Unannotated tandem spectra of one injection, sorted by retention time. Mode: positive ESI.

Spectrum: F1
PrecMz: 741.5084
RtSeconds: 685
ms2:
  243.1794: 20
  251.1754: 33
  259.2375: 43
  263.2339: 25
  269.2485: 19
  325.1617: 39
  325.3256: 27
  337.1056: 25
  388.1608: 20
  407.2432: 20
  408.2844: 34
  409.2151: 30
  505.1554: 20
  555.2046: 28
  577.5304: 21
  599.4600: 28
  599.5011: 131
  600.5098: 43
  624.4711: 31
  636.0280: 20
  680.5978: 24
  685.4380: 56
  686.4373: 23
  720.5024: 25
  738.6559: 25
  739.4643: 29
  739.5363: 24
  741.5068: 1000

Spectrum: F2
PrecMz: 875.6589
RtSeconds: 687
ms2:
  212.1302: 47
  215.0868: 48
  244.1376: 37
  271.8425: 52
  295.0782: 35
  297.2767: 39
  305.1463: 37
  324.3011: 36
  351.1452: 36
  355.0664: 36
  356.0703: 39
  389.2013: 38
  445.2842: 43
  447.3063: 37
  499.1438: 44
  519.3445: 65
  597.4700: 63
  602.5050: 48
  663.5386: 41
  685.4434: 44
  705.5089: 38
  762.5079: 46
  773.6077: 55
  872.3972: 49
  872.6113: 62
  873.6345: 250
  874.0322: 49
  875.6592: 1000

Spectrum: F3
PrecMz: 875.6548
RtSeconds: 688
ms2:
  207.0617: 35
  215.1271: 35
  218.1105: 54
  256.0293: 40
  270.2304: 36
  283.0376: 41
  313.0887: 99
  322.2044: 57
  342.0130: 36
  356.0704: 72
  365.1920: 34
  369.1607: 38
  418.2906: 32
  445.2903: 32
  455.2499: 43
  456.2652: 41
  545.3856: 33
  576.5184: 33
  599.2562: 41
  627.5754: 35
  655.3983: 35
  727.4550: 40
  763.5290: 78
  872.5947: 88
  872.6436: 49
  873.0536: 43
  873.6356: 392
  875.6566: 1000

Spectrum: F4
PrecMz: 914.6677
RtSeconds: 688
ms2:
  214.1333: 75
  265.2577: 77
  299.0757: 72
  307.2774: 99
  309.0948: 111
  311.1093: 258
  320.0696: 86
  343.0294: 83
  358.0625: 164
  361.0225: 76
  394.2207: 73
  408.1566: 82
  443.3924: 101
  465.2263: 79
  474.2890: 78
  504.2498: 83
  603.5177: 87
  608.4219: 112
  612.4696: 100
  615.4599: 101
  619.4641: 122
  634.4346: 86
  676.3695: 79
  749.6127: 82
  823.5889: 73
  911.6044: 74
  912.6484: 279
  914.6663: 1000

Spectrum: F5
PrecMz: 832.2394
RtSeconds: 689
ms2:
  221.0840: 176
  225.0437: 122
  236.0305: 46
  239.0942: 398
  240.0935: 64
  266.9961: 53
  281.0501: 208
  282.0518: 58
  285.0082: 137
  286.0083: 45
  299.0614: 566
  300.0608: 123
  301.0643: 55
  303.0163: 46
  341.0147: 58
  355.0681: 1000
  356.0701: 436
  357.0661: 188
  359.0285: 267
  360.0280: 52
  373.0823: 90
  415.0380: 244
  416.0363: 159
  417.0396: 78
  429.0888: 179
  430.0945: 48
  489.0536: 52
  503.1083: 67

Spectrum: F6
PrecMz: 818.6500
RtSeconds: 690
ms2:
  227.1939: 92
  233.1814: 67
  236.0536: 57
  244.1343: 59
  263.2388: 58
  280.3148: 71
  285.0193: 55
  297.2811: 58
  306.1385: 66
  324.1739: 91
  402.2937: 59
  462.1819: 55
  504.4112: 56
  573.4885: 72
  579.3560: 59
  595.4057: 79
  607.3830: 71
  661.5297: 59
  662.5296: 107
  663.5217: 80
  664.5375: 65
  706.5295: 103
  707.5187: 164
  814.5508: 88
  815.5228: 81
  816.0323: 63
  816.0919: 59
  818.6512: 1000

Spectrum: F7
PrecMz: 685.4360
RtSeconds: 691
ms2:
  193.0813: 27
  204.1318: 30
  213.1857: 22
  231.1555: 22
  233.1861: 34
  324.2943: 23
  325.3094: 62
  371.2396: 25
  372.2393: 34
  380.2542: 30
  389.2515: 60
  390.2576: 24
  403.1526: 27
  443.7700: 35
  447.2942: 33
  487.3316: 22
  489.3956: 37
  496.8476: 34
  532.3270: 27
  552.3231: 26
  574.3986: 25
  597.3936: 23
  615.4948: 90
  616.5118: 39
  652.4670: 25
  665.5359: 28
  683.4337: 25
  685.4343: 1000

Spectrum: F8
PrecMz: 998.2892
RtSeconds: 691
ms2:
  223.0634: 73
  225.0466: 77
  266.9977: 83
  281.0488: 117
  285.0160: 139
  286.0068: 98
  287.0062: 84
  297.0818: 127
  299.0645: 236
  303.0215: 76
  341.0159: 110
  355.0693: 1000
  356.0686: 397
  357.0641: 136
  359.0297: 390
  371.1015: 392
  372.1006: 293
  373.0850: 119
  374.0756: 140
  429.0887: 443
  430.0852: 171
  431.0862: 172
  434.1844: 90
  445.1164: 156
  446.1311: 85
  447.1171: 113
  995.7255: 99
  996.7286: 107

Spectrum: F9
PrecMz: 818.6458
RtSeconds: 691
ms2:
  295.0840: 57
  300.2623: 89
  313.0873: 57
  361.1993: 65
  392.2783: 132
  422.2724: 64
  429.7830: 67
  438.2891: 89
  504.4036: 76
  533.3607: 57
  551.3275: 70
  575.3162: 56
  588.8536: 72
  602.5294: 54
  606.5404: 56
  607.0217: 54
  622.4534: 68
  631.3858: 61
  660.5355: 128
  661.5213: 74
  662.5413: 217
  663.5181: 63
  705.4357: 94
  706.5284: 289
  707.5305: 124
  708.5235: 58
  803.6242: 64
  818.6516: 1000

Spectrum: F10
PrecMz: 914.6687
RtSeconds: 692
ms2:
  215.0324: 46
  225.0471: 33
  263.0838: 37
  290.2203: 34
  297.0971: 31
  309.1001: 45
  310.0973: 68
  311.1164: 146
  351.1112: 42
  377.1475: 41
  390.1555: 37
  420.2049: 46
  421.2216: 31
  441.2464: 75
  448.1924: 50
  454.3736: 29
  463.2256: 31
  463.2967: 30
  466.2323: 49
  476.2866: 43
  554.0131: 36
  567.3780: 31
  599.4854: 40
  658.3519: 29
  694.3889: 29
  802.5455: 48
  912.6530: 273
  914.6684: 1000

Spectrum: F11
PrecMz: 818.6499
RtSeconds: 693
ms2:
  207.0312: 35
  234.1474: 53
  267.0955: 29
  295.0776: 56
  308.1557: 50
  309.1462: 28
  313.0847: 61
  352.1513: 31
  358.2339: 35
  377.1854: 27
  380.2053: 28
  425.2169: 30
  488.3332: 30
  548.3972: 68
  550.4189: 83
  660.5052: 43
  661.5153: 46
  662.5250: 89
  663.5669: 68
  664.5275: 28
  665.5481: 35
  706.5225: 172
  707.4835: 32
  707.5323: 91
  708.5400: 34
  814.6321: 29
  816.0613: 39
  818.6470: 1000

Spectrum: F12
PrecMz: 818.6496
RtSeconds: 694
ms2:
  225.0478: 35
  237.2241: 36
  247.0664: 31
  249.0781: 49
  262.1444: 44
  268.0923: 46
  295.0796: 80
  305.1375: 34
  308.1518: 54
  313.1009: 38
  323.1484: 47
  352.1517: 68
  436.2731: 51
  439.2893: 78
  548.3969: 37
  550.4147: 85
  551.4297: 38
  553.4341: 35
  601.5146: 37
  662.5301: 226
  663.5336: 44
  705.4571: 38
  705.5214: 44
  706.5264: 154
  707.4517: 94
  707.5310: 72
  815.0451: 37
  818.6522: 1000

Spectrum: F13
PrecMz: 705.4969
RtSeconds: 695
ms2:
  201.1630: 154
  239.1739: 142
  251.1471: 177
  286.1512: 140
  287.1472: 165
  299.0590: 453
  301.0680: 150
  319.1857: 161
  327.0827: 212
  359.0255: 185
  361.0240: 198
  373.3751: 156
  453.2132: 706
  454.2168: 391
  455.2354: 138
  561.4995: 158
  577.4823: 154
  579.3584: 1000
  580.3604: 259
  581.3685: 144
  591.4913: 158
  623.9354: 158
  649.4595: 278
  659.7244: 154
  686.7921: 245
  702.5659: 202
  703.5505: 144
  705.4911: 887

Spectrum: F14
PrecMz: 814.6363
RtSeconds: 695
ms2:
  197.0458: 208
  200.0836: 205
  223.1035: 203
  236.0271: 557
  247.0607: 203
  249.0772: 342
  267.0890: 349
  267.2790: 193
  277.0700: 502
  295.0819: 1000
  311.0787: 476
  313.0853: 545
  313.1209: 236
  313.1663: 252
  323.1492: 241
  323.2831: 219
  325.1836: 215
  339.1409: 231
  369.1574: 509
  387.1573: 285
  483.2303: 205
  599.5076: 347
  660.5109: 347
  695.4470: 333
  705.4462: 408
  706.5338: 328
  746.4230: 229
  769.2180: 257

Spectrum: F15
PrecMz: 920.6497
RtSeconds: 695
ms2:
  188.1510: 84
  215.1318: 108
  217.1071: 80
  282.0520: 83
  311.1142: 96
  311.2957: 92
  312.1142: 92
  334.1625: 93
  402.1962: 106
  486.3123: 97
  504.2518: 328
  677.9818: 139
  746.5367: 107
  749.1294: 103
  789.9910: 87
  802.4991: 85
  805.6142: 85
  857.6368: 88
  858.6180: 110
  859.6300: 150
  860.6219: 222
  861.6210: 89
  916.6849: 234
  917.6356: 177
  917.6890: 203
  917.7211: 215
  918.6430: 317
  920.6483: 1000

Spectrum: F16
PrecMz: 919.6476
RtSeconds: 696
ms2:
  291.1276: 42
  299.1255: 41
  310.0907: 47
  311.1153: 81
  312.1202: 76
  313.1268: 36
  321.1937: 36
  362.1575: 36
  402.1942: 48
  448.2033: 39
  449.1978: 50
  504.2560: 78
  505.2619: 41
  514.3173: 44
  560.2902: 37
  604.5350: 47
  616.3957: 37
  621.5141: 40
  644.4455: 68
  672.4314: 49
  688.5494: 37
  746.5174: 102
  859.6233: 59
  915.6630: 144
  916.6705: 196
  917.6215: 179
  917.7128: 172
  919.6515: 1000

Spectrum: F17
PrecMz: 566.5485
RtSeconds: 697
ms2:
  196.2012: 96
  208.2069: 1000
  224.2405: 166
  226.2150: 225
  236.2331: 237
  256.9616: 141
  281.2880: 145
  282.2769: 91
  294.3542: 56
  299.1117: 181
  304.1169: 172
  310.3152: 160
  336.3296: 103
  365.3808: 162
  379.2384: 110
  387.3931: 115
  415.3041: 141
  429.3039: 82
  452.4816: 57
  500.2921: 131
  547.4749: 125
  548.4977: 77

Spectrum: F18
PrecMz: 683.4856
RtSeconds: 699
ms2:
  231.1060: 196
  264.2714: 297
  282.2438: 167
  282.2799: 715
  313.1777: 171
  337.1745: 165
  345.9791: 169
  389.2478: 219
  438.2904: 217
  440.2064: 178
  447.2947: 357
  495.2669: 417
  525.8416: 250
  551.3237: 483
  552.3282: 374
  554.3832: 244
  561.3759: 184
  563.3622: 176
  607.3871: 591
  615.4960: 1000
  616.4993: 457
  617.4962: 390
  621.4240: 192
  648.6347: 302
  666.6310: 343
  667.6309: 287
  680.5922: 169
  681.6622: 234

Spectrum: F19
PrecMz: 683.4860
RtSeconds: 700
ms2:
  231.1377: 192
  239.0888: 188
  249.1080: 177
  264.2678: 410
  282.2866: 190
  283.2960: 169
  293.1555: 194
  300.2881: 231
  389.2451: 340
  409.2678: 435
  422.3253: 165
  439.1963: 186
  445.2640: 208
  467.3073: 235
  496.8315: 171
  505.3374: 163
  525.8528: 247
  551.3299: 247
  575.4097: 250
  607.4062: 406
  615.5012: 1000
  616.4937: 353
  648.6384: 299
  663.4756: 202
  667.6467: 260
  679.4628: 282
  680.4645: 250
  681.4751: 183

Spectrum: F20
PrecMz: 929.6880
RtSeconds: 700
ms2:
  211.0409: 57
  226.0391: 66
  233.2241: 62
  265.2484: 56
  268.9851: 62
  270.1424: 73
  283.2575: 78
  295.2614: 55
  323.1195: 83
  324.1121: 159
  333.2657: 66
  347.2171: 108
  354.2286: 69
  365.1909: 73
  377.2337: 101
  395.2286: 108
  458.2002: 63
  470.2827: 65
  559.3807: 71
  561.5402: 67
  599.5465: 56
  745.4989: 56
  838.6450: 58
  868.6663: 131
  926.6849: 256
  926.7493: 91
  927.6735: 237
  929.7005: 1000

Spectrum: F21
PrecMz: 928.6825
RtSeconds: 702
ms2:
  167.9926: 71
  184.0725: 34
  225.1326: 29
  261.1729: 33
  333.1579: 39
  350.0935: 35
  373.1071: 36
  378.1632: 68
  380.1721: 77
  381.1816: 42
  595.4521: 33
  601.5197: 37
  602.5319: 48
  614.4456: 47
  642.5087: 36
  756.5402: 30
  795.5638: 34
  801.4510: 32
  816.5272: 30
  816.5615: 40
  843.5953: 34
  844.0682: 30
  847.6980: 42
  865.7167: 29
  868.6519: 60
  924.1234: 46
  926.6678: 236
  928.6841: 1000

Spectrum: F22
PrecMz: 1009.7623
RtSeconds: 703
ms2:
  225.2683: 153
  289.1984: 153
  293.2027: 164
  296.1650: 144
  337.1187: 252
  349.1265: 187
  352.1603: 211
  361.1885: 135
  388.1774: 227
  388.2322: 135
  394.1606: 142
  406.1914: 1000
  407.1905: 434
  408.1998: 218
  409.1474: 247
  424.1948: 184
  435.1516: 153
  458.0377: 191
  463.2710: 189
  606.3920: 142
  668.9553: 153
  690.3696: 146
  758.0464: 211
  901.7441: 164
  903.7377: 139
  945.6874: 202
  954.7198: 175
  1007.7225: 148

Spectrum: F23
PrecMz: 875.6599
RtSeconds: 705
ms2:
  237.1514: 34
  296.2281: 47
  307.2713: 54
  308.2703: 50
  309.2822: 45
  311.2824: 45
  312.2831: 41
  419.3961: 35
  421.2579: 51
  432.2410: 46
  497.3685: 38
  602.3950: 51
  623.4955: 41
  679.4612: 41
  691.4630: 31
  742.4862: 41
  745.4907: 30
  747.4995: 56
  749.5223: 41
  771.4793: 36
  772.5508: 32
  806.5109: 39
  853.6060: 38
  872.6645: 42
  872.7187: 43
  873.0770: 33
  873.6385: 43
  875.6568: 1000

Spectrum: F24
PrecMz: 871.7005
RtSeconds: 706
ms2:
  180.1826: 124
  247.2459: 114
  277.2163: 165
  291.2013: 119
  291.2713: 126
  295.0825: 273
  307.2659: 577
  308.2739: 89
  309.2784: 1000
  310.2791: 350
  379.3141: 103
  398.3213: 94
  506.5613: 92
  597.4443: 203
  707.6392: 98
  713.5588: 117
  741.5290: 153
  742.5138: 101
  749.9547: 117
  781.5795: 101
  804.5553: 162
  867.5687: 92
  867.6294: 142
  868.6215: 192
  868.7021: 187
  869.5597: 98
  869.7005: 112
  871.6992: 183

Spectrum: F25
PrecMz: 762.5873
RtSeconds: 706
ms2:
  184.0758: 48
  260.1284: 21
  306.1294: 22
  334.1343: 22
  362.1928: 45
  380.2027: 21
  408.1971: 29
  428.2416: 20
  492.3249: 18
  494.3495: 29
  520.3284: 21
  530.3914: 17
  538.3379: 83
  539.3384: 43
  604.4708: 31
  606.4688: 55
  607.4902: 26
  621.4907: 25
  650.4600: 300
  651.4628: 114
  652.4799: 36
  653.4570: 20
  705.5068: 51
  748.5005: 17
  759.5482: 27
  760.5236: 17
  760.5751: 30
  762.5854: 1000

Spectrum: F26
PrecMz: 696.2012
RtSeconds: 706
ms2:
  209.0417: 235
  223.0684: 121
  239.1050: 321
  267.0441: 144
  287.0090: 140
  299.0803: 167
  317.2263: 222
  353.0121: 169
  355.0651: 138
  356.0633: 132
  359.0269: 1000
  360.0281: 473
  361.0471: 189
  367.0837: 130
  402.9919: 204
  431.9971: 158
  439.3177: 136
  443.1084: 161
  510.0887: 150
  575.5009: 444
  576.5150: 150
  578.5252: 173
  597.4206: 132
  597.4753: 144
  597.4945: 156
  598.3260: 140
  598.4866: 142
  693.5004: 125

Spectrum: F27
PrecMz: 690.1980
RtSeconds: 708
ms2:
  225.0462: 208
  226.0426: 275
  227.0436: 239
  239.0938: 227
  240.0962: 144
  241.0921: 182
  286.0076: 146
  300.0578: 107
  301.0604: 186
  303.0598: 110
  341.0176: 284
  342.0194: 242
  343.0134: 215
  344.0249: 140
  355.0703: 259
  356.0703: 354
  357.0665: 507
  358.0664: 296
  359.0279: 410
  359.0709: 160
  360.0286: 616
  361.0279: 1000
  362.0278: 442
  363.0223: 315
  430.0847: 157
  431.0895: 302
  432.0861: 312
  478.9915: 129

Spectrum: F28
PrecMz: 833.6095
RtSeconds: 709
ms2:
  222.0842: 21
  233.1706: 23
  236.0415: 30
  239.0964: 19
  267.0873: 86
  268.0877: 25
  285.0952: 176
  286.1000: 49
  351.2111: 22
  355.0815: 18
  357.0775: 18
  376.1683: 19
  391.2728: 25
  397.2194: 28
  404.1751: 23
  491.4926: 18
  544.3511: 20
  621.4782: 21
  694.9703: 19
  705.5034: 18
  718.5303: 18
  721.4871: 52
  722.4806: 32
  773.5927: 95
  774.5831: 24
  775.5806: 23
  831.6249: 235
  833.6115: 1000

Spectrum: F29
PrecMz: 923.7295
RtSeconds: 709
ms2:
  272.1523: 25
  293.1059: 27
  300.1658: 30
  311.1178: 31
  316.1579: 51
  334.1703: 44
  344.1358: 33
  352.1749: 46
  355.0922: 31
  360.1514: 77
  361.1491: 35
  362.1574: 189
  363.1651: 56
  378.1563: 72
  380.1662: 177
  381.1846: 27
  395.2341: 25
  453.2531: 25
  639.5018: 28
  640.4870: 28
  868.6505: 25
  919.6501: 38
  919.7168: 67
  920.6519: 77
  920.7284: 53
  921.7363: 48
  921.8001: 29
  922.0060: 1000

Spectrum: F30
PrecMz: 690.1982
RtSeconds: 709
ms2:
  222.0847: 137
  223.0811: 149
  225.0448: 196
  226.0397: 261
  239.0986: 135
  240.0996: 356
  241.0921: 196
  285.0035: 170
  301.0619: 189
  342.0174: 447
  343.0156: 571
  344.0133: 345
  345.0096: 152
  355.0667: 300
  356.0735: 304
  357.0680: 686
  358.0661: 363
  359.0265: 447
  360.0275: 456
  361.0237: 1000
  362.0266: 453
  419.9902: 175
  421.9894: 182
  430.0956: 210
  431.0845: 316
  432.0850: 400
  433.0894: 214
  575.5020: 182

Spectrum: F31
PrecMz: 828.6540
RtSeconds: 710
ms2:
  179.0741: 76
  195.1051: 71
  203.0738: 125
  263.0974: 52
  266.0756: 59
  267.0851: 576
  268.0891: 58
  269.1057: 81
  285.0984: 1000
  286.1026: 129
  295.0798: 53
  307.0839: 58
  307.2609: 155
  308.2673: 62
  309.2756: 274
  310.2787: 55
  352.2294: 62
  387.2848: 59
  447.2954: 53
  449.2507: 59
  511.3463: 53
  548.5431: 59
  573.4404: 78
  659.4547: 56
  714.5162: 74
  718.4183: 57
  719.5212: 67
  826.6061: 170

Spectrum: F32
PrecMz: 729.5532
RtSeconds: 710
ms2:
  185.0120: 62
  192.9857: 69
  239.1862: 51
  247.2023: 59
  259.1713: 80
  311.2928: 45
  313.2473: 40
  335.2262: 94
  350.2523: 38
  450.3086: 82
  475.9928: 35
  537.5392: 58
  665.4114: 49
  676.3849: 29
  686.4442: 39
  695.5170: 50
  710.6713: 52
  711.5511: 35
  716.1140: 28
  725.4727: 57
  726.5996: 35
  727.4762: 256
  727.5671: 101
  727.6188: 54
  727.9809: 138
  729.5506: 1000

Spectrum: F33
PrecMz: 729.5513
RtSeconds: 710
ms2:
  265.2406: 48
  267.1723: 43
  293.2120: 57
  309.1631: 46
  312.2958: 30
  330.3292: 43
  337.2710: 39
  377.3307: 28
  431.3022: 26
  449.3054: 20
  450.3455: 32
  469.2740: 58
  481.3413: 20
  589.5623: 21
  593.4025: 22
  598.5978: 32
  599.5081: 27
  672.9973: 50
  673.5131: 34
  673.5621: 23
  674.6630: 36
  685.4199: 77
  686.4370: 30
  706.1063: 40
  725.5856: 30
  726.5654: 22
  727.4868: 164
  729.5483: 1000

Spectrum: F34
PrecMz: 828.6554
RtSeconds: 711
ms2:
  189.1611: 160
  193.0890: 151
  210.1404: 133
  221.0915: 168
  228.1248: 177
  236.0303: 577
  239.0959: 432
  245.2271: 133
  265.0706: 214
  267.0855: 1000
  268.0935: 367
  283.0858: 128
  285.0978: 416
  286.0976: 305
  296.1501: 130
  297.1028: 144
  303.1122: 170
  309.2736: 597
  310.2576: 158
  344.1855: 149
  397.2227: 177
  519.3604: 123
  579.3892: 133
  602.3939: 161
  748.3851: 125
  825.6463: 188
  826.6110: 170
  826.8096: 132

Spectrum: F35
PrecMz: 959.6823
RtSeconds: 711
ms2:
  303.2199: 40
  339.1035: 43
  392.2836: 29
  424.2073: 40
  447.2974: 32
  476.2775: 38
  560.3475: 51
  588.3134: 42
  592.4485: 54
  621.4888: 64
  622.5027: 34
  623.4921: 66
  718.4760: 34
  785.7190: 33
  822.5161: 30
  881.5948: 37
  894.7405: 32
  901.7237: 1000
  902.7287: 580
  903.5800: 40
  903.7343: 748
  903.9233: 29
  904.7381: 245
  905.7017: 31
  905.7757: 43
  906.7386: 41
  956.8115: 36
  958.0046: 33

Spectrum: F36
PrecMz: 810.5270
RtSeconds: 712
ms2:
  236.0291: 1000
  247.0610: 123
  263.2329: 85
  277.1491: 142
  405.2518: 79
  441.2276: 115
  459.2494: 98
  502.3849: 110
  575.5055: 139
  596.4949: 129
  597.4777: 95
  597.5023: 98
  599.4908: 188
  601.5169: 76
  603.5318: 74
  642.6066: 123
  657.6259: 120
  665.4697: 92
  694.5544: 88
  697.4664: 127
  701.5242: 81
  749.4518: 135
  750.6534: 145
  751.6751: 143
  756.6880: 89
  806.5684: 171
  807.5758: 101
  808.5831: 103

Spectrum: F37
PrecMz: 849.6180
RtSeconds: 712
ms2:
  253.1390: 129
  254.1085: 116
  264.2402: 123
  278.0508: 150
  281.0482: 113
  283.0486: 129
  331.1869: 114
  339.2971: 180
  360.0307: 114
  372.1028: 106
  372.9479: 99
  483.2863: 151
  494.3942: 118
  531.4155: 111
  569.3763: 143
  601.5255: 129
  679.7719: 151
  707.5062: 178
  784.5759: 155
  795.5494: 136
  808.0025: 109
  808.0595: 101
  845.6037: 259
  845.8772: 131
  846.6060: 340
  847.6437: 344
  847.7446: 111
  849.6221: 1000

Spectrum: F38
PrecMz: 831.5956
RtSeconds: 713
ms2:
  196.1235: 43
  222.0828: 73
  236.0248: 46
  239.0901: 45
  249.0673: 63
  250.0747: 52
  251.0838: 58
  265.0708: 125
  266.0641: 42
  267.0938: 125
  271.2434: 49
  281.1037: 56
  285.0926: 134
  303.0906: 58
  309.2831: 54
  313.2998: 51
  323.2922: 38
  395.2025: 41
  478.2506: 56
  505.3232: 42
  545.3785: 43
  562.3107: 39
  601.5098: 40
  721.4809: 50
  787.5433: 42
  828.6426: 53
  829.6233: 71
  831.5955: 1000

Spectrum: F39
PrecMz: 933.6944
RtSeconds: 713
ms2:
  275.1107: 70
  283.1878: 63
  313.1977: 58
  320.0891: 56
  323.1157: 101
  335.2189: 65
  341.2128: 57
  352.1749: 63
  403.3021: 80
  411.2737: 66
  475.3328: 59
  630.5154: 62
  636.4706: 77
  639.4786: 94
  693.5305: 68
  758.5413: 70
  765.9381: 65
  868.6672: 97
  869.6595: 92
  869.7076: 88
  872.6094: 109
  876.7177: 68
  877.7227: 104
  928.7051: 86
  929.6900: 1000
  930.6121: 84
  930.6917: 754
  931.6801: 435

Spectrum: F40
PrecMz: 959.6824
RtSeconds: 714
ms2:
  180.9169: 24
  249.0692: 36
  262.1756: 29
  337.2700: 33
  351.1626: 23
  351.2586: 29
  391.2179: 28
  465.3473: 24
  554.0327: 33
  556.3780: 24
  621.4789: 58
  622.4850: 36
  679.1849: 25
  680.4279: 27
  688.5154: 25
  761.9026: 44
  855.5550: 25
  901.7223: 1000
  902.7256: 501
  902.8200: 52
  902.8880: 49
  903.7358: 643
  904.7338: 151
  904.7881: 75
  905.7429: 53
  905.8201: 37
  956.6206: 22
  957.6642: 31

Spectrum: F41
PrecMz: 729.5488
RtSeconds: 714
ms2:
  201.1673: 158
  206.1103: 107
  228.0876: 85
  239.0603: 94
  282.2754: 98
  283.2629: 83
  449.2966: 60
  461.1955: 65
  522.3843: 74
  537.3804: 49
  603.5032: 90
  661.1326: 104
  666.5074: 49
  669.5322: 84
  669.6137: 52
  674.6503: 49
  675.9333: 78
  685.5505: 67
  687.4218: 73
  688.2200: 55
  688.4241: 108
  712.5247: 92
  726.5903: 52
  727.4753: 116
  727.5231: 62
  727.5939: 68
  727.6539: 121
  729.5590: 1000

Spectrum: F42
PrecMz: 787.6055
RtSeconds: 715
ms2:
  184.0726: 553
  205.0998: 83
  241.1886: 76
  295.1308: 46
  309.2827: 46
  356.0617: 48
  362.3329: 44
  373.0807: 44
  489.3538: 46
  491.3632: 60
  575.5009: 273
  576.4641: 44
  576.5067: 166
  661.5498: 110
  714.6257: 56
  719.5116: 61
  724.4795: 56
  728.7916: 47
  731.4832: 70
  732.5716: 81
  739.4309: 73
  783.5239: 78
  784.5617: 74
  785.4845: 72
  785.5521: 63
  785.6324: 55
  786.0320: 62
  787.6020: 1000

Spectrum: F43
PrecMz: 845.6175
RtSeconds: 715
ms2:
  174.1392: 115
  175.1430: 132
  199.1722: 118
  244.1782: 88
  273.0285: 130
  306.2649: 91
  349.2065: 78
  355.0677: 115
  362.1530: 95
  383.3738: 139
  449.2944: 88
  547.3842: 100
  590.1942: 89
  594.3865: 78
  597.5057: 89
  683.6823: 115
  705.5017: 88
  706.5461: 109
  730.6440: 77
  731.4445: 84
  731.6053: 87
  785.6155: 99
  807.5867: 165
  812.5656: 103
  841.6275: 195
  841.9024: 100
  842.6332: 273
  845.6082: 1000

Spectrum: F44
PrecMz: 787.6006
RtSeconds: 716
ms2:
  184.0741: 1000
  186.0786: 105
  215.0538: 96
  239.2381: 142
  267.2023: 146
  300.0692: 89
  379.3148: 126
  415.2119: 103
  431.2470: 133
  439.2142: 91
  491.3580: 123
  491.3934: 91
  498.3127: 91
  553.4153: 163
  554.8282: 148
  575.4980: 428
  727.8591: 91
  730.5668: 102
  730.6273: 148
  732.5856: 99
  746.0000: 91
  784.4974: 222
  784.6160: 128
  785.1938: 131
  785.5125: 123
  785.5939: 112
  786.0160: 285
  787.5994: 818

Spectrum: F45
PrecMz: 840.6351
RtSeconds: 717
ms2:
  184.0732: 146
  236.0282: 221
  252.0963: 108
  256.1658: 98
  259.2375: 114
  265.0321: 100
  269.0850: 87
  290.1323: 86
  303.2170: 104
  336.1492: 135
  337.1552: 96
  338.1347: 93
  345.1934: 92
  375.3144: 92
  377.3199: 111
  422.2494: 94
  503.3263: 97
  599.4842: 140
  603.5536: 86
  604.5680: 119
  667.5828: 130
  718.5624: 93
  721.4792: 177
  780.5513: 133
  781.5493: 125
  836.6884: 96
  838.5607: 119
  840.6335: 1000

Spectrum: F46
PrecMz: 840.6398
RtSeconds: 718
ms2:
  175.0710: 140
  191.1481: 112
  210.0551: 116
  236.0272: 106
  244.1208: 90
  257.2210: 86
  263.2285: 125
  269.0979: 112
  275.2142: 98
  287.1961: 113
  289.1381: 102
  292.1484: 113
  298.1060: 96
  323.2896: 105
  334.2006: 86
  387.2450: 124
  420.1490: 102
  536.3993: 80
  600.4042: 89
  619.3718: 107
  686.4487: 103
  774.6337: 91
  780.5534: 157
  783.5338: 133
  784.4781: 97
  836.7011: 106
  838.6260: 89
  840.6316: 1000

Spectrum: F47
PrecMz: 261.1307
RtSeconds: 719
ms2:
  184.1033: 83
  191.1196: 63
  217.1872: 32
  218.0831: 103
  233.9036: 74
  261.1307: 1000

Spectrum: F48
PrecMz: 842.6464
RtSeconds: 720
ms2:
  250.0443: 25
  251.0939: 38
  253.1583: 28
  279.0848: 36
  332.1537: 27
  336.1410: 32
  337.1431: 48
  338.1620: 28
  376.2499: 21
  381.2219: 43
  389.2491: 27
  409.2204: 33
  409.2642: 36
  477.1979: 25
  477.3182: 55
  547.5525: 22
  722.5157: 22
  729.5255: 52
  730.5189: 57
  731.5158: 34
  780.5553: 24
  784.4795: 29
  785.5843: 24
  808.5769: 26
  839.6075: 46
  840.0978: 29
  840.6329: 248
  842.6500: 1000

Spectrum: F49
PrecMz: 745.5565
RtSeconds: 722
ms2:
  195.0596: 18
  198.1039: 15
  239.0536: 34
  240.0505: 13
  241.0707: 19
  253.0265: 21
  331.1798: 15
  457.1234: 19
  465.2931: 13
  491.0493: 14
  495.2795: 21
  505.2980: 14
  506.2981: 15
  521.3192: 55
  522.3177: 41
  600.5079: 17
  603.5355: 26
  633.4299: 198
  634.4356: 42
  635.4370: 28
  687.4299: 13
  698.4704: 19
  741.5054: 21
  742.5043: 43
  743.5026: 51
  743.5762: 64
  743.6407: 18
  745.5592: 1000

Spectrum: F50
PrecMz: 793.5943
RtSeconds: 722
ms2:
  177.1636: 29
  195.1189: 37
  197.0767: 40
  215.8961: 25
  239.2381: 47
  263.2426: 28
  303.2205: 35
  337.2689: 38
  351.2037: 36
  491.3701: 47
  492.3765: 62
  513.3482: 253
  576.5197: 36
  577.5109: 32
  579.3582: 44
  586.4824: 25
  600.5071: 57
  609.4847: 42
  611.5001: 27
  621.4619: 30
  621.4991: 63
  622.4902: 27
  634.5916: 30
  730.6295: 30
  778.1903: 37
  790.7102: 30
  791.5752: 44
  793.5931: 1000

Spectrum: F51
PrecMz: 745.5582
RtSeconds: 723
ms2:
  195.0642: 8
  223.0627: 11
  232.1020: 7
  239.0566: 31
  241.0679: 12
  242.0795: 12
  257.0651: 16
  397.3848: 9
  459.3307: 10
  463.3566: 7
  521.3174: 18
  589.4655: 8
  601.5174: 9
  601.6918: 10
  603.5328: 7
  633.4363: 147
  633.5853: 7
  634.4362: 58
  635.4451: 18
  676.5532: 11
  689.4810: 7
  729.5413: 7
  741.5254: 26
  742.5030: 19
  743.4605: 12
  743.5588: 20
  743.6324: 8
  745.5580: 1000

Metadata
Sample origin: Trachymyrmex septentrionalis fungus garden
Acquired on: maXis
Material: fungus garden
Extract: dichloromethane/methanol
Method: C18 reversed phase, ESI, maXis Q-TOF
Project: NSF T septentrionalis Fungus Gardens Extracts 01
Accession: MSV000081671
